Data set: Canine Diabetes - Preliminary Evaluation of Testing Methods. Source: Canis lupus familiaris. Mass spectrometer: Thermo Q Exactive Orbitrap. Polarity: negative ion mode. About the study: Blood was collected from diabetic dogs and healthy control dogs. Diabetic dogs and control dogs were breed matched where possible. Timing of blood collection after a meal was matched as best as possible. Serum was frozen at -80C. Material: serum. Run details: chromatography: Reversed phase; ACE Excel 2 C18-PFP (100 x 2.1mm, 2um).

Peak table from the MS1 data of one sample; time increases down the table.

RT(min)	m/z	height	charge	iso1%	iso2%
10.07	395.1627	1.9e5	1	24	30
10.08	178.0509	3.2e5	-	-	-
10.08	253.0174	9.2e4	-	-	-
10.08	357.1012	5.0e5	1	18	4
10.08	158.9785	1.8e5	-	-	-
10.08	415.1973	1.6e5	1	21	-
10.09	276.1272	4.9e5	1	13	4
10.12	242.9432	5.1e5	-	-	-
10.12	281.0100	1.1e5	1	14	-
10.13	133.0652	8.6e4	-	-	-
10.14	305.1605	5.2e5	1	15	2
10.14	143.0352	9.9e4	-	-	-
10.15	413.2180	1.5e5	1	18	-
10.15	690.3162	7.9e4	-	-	-
10.16	469.2076	1.3e5	1	24	-
10.16	304.9138	1.1e5	-	-	-
10.16	178.9489	1.0e5	-	-	-
10.16	232.9145	8.3e4	-	-	-
10.17	146.9610	1.7e5	-	-	-
10.19	427.1970	1.1e5	1	22	-
10.22	109.0406	3.8e5	-	-	-
10.22	92.0250	2.5e5	-	-	-
10.22	409.2230	2.1e5	1	26	-
10.22	136.0516	1.9e5	-	-	-
10.22	110.0359	1.5e5	-	-	-
10.22	148.0516	1.3e5	-	-	-
10.22	113.0355	1.2e5	-	-	-
10.22	120.0567	1.1e5	-	-	-
10.22	399.1940	7.8e4	1	25	31
10.23	88.9877	5.5e5	1	3	-
10.23	272.1501	1.8e5	1	14	-
10.23	498.2893	9.7e4	1	36	-
10.23	347.2436	1.9e5	1	20	-
10.24	494.2581	2.5e5	1	33	8
10.24	613.3587	9.8e4	1	31	-
10.24	159.1026	1.3e5	1	10	-
10.25	373.1289	9.7e4	1	22	-
10.26	387.1084	1.2e5	1	21	-
10.28	138.0196	3.3e5	1	6	-
10.29	213.1131	5.1e5	1	12	-
10.29	319.1296	1.8e5	1	17	-
10.30	241.0175	9.9e4	-	-	-
10.30	310.9308	1.1e5	1	8	-
10.32	429.2126	1.0e5	1	25	-
10.33	225.1131	6.7e5	1	12	-
10.33	387.1082	1.5e5	1	22	-
10.33	431.0980	1.1e5	1	24	-
10.34	405.2047	3.9e5	1	24	42
10.34	169.0865	2.4e5	1	11	-
10.34	325.2018	1.7e5	1	22	-
10.34	427.1870	1.4e5	1	22	29
10.34	739.4633	1.3e5	1	46	-
10.34	499.1859	1.3e5	1	25	-
10.34	195.1024	1.1e5	1	12	-
10.34	505.2031	1.1e5	1	25	-
10.34	209.0852	2.5e5	1	11	5
10.35	215.1286	2.5e5	1	13	-
10.35	402.8327	8.6e4	-	-	-
10.36	369.1556	1.9e5	1	19	-
10.38	375.1671	1.5e5	1	23	-
10.38	449.2756	1.2e5	1	29	-
10.41	225.1131	1.5e5	-	-	-
10.41	333.6516	2.9e5	2	40	-
10.41	211.0975	1.0e5	1	10	-
10.42	427.1972	1.2e5	1	24	-
10.43	215.1286	5.7e5	1	12	-
10.44	248.1290	5.0e5	1	14	-
10.47	449.2756	6.0e5	1	24	5
10.47	439.2467	1.9e5	1	24	36
10.47	249.0225	1.2e5	1	15	-
10.47	451.1941	8.8e4	1	20	-
10.48	205.0617	1.0e5	1	15	-
10.49	253.1080	2.6e5	1	12	-
10.51	301.0719	9.2e4	1	19	-
10.51	427.1974	8.3e4	1	27	-
10.52	227.1289	1.4e5	1	11	-
10.52	353.2332	2.1e5	1	22	-
10.52	329.2332	1.1e5	1	25	-
10.54	287.1399	2.2e5	1	17	-
10.54	181.0870	4.7e5	1	11	-
10.54	258.9156	9.3e4	-	-	-
10.54	310.1636	1.6e5	1	15	-
10.55	168.0302	6.4e5	1	8	-
10.55	173.1182	1.2e5	1	11	-
10.55	327.6517	9.9e4	-	-	-
10.56	299.1862	9.5e4	1	16	-
10.58	449.2757	5.9e5	1	24	5
10.58	237.0226	1.8e5	1	12	-
10.59	334.6595	4.2e5	2	40	-
10.59	413.2180	2.6e5	1	22	4
10.59	439.2467	1.9e5	1	22	36
10.59	417.2130	1.0e5	1	23	-
10.62	227.1288	3.9e5	1	13	-
10.62	248.1290	1.8e5	1	16	-
10.62	611.3433	9.6e4	1	34	-
10.64	169.0870	1.2e5	1	12	-
10.64	187.0976	1.1e5	1	13	-
10.65	498.2895	1.3e5	1	34	10
10.65	236.1291	1.6e5	1	16	-
10.67	355.6465	9.0e4	-	-	-
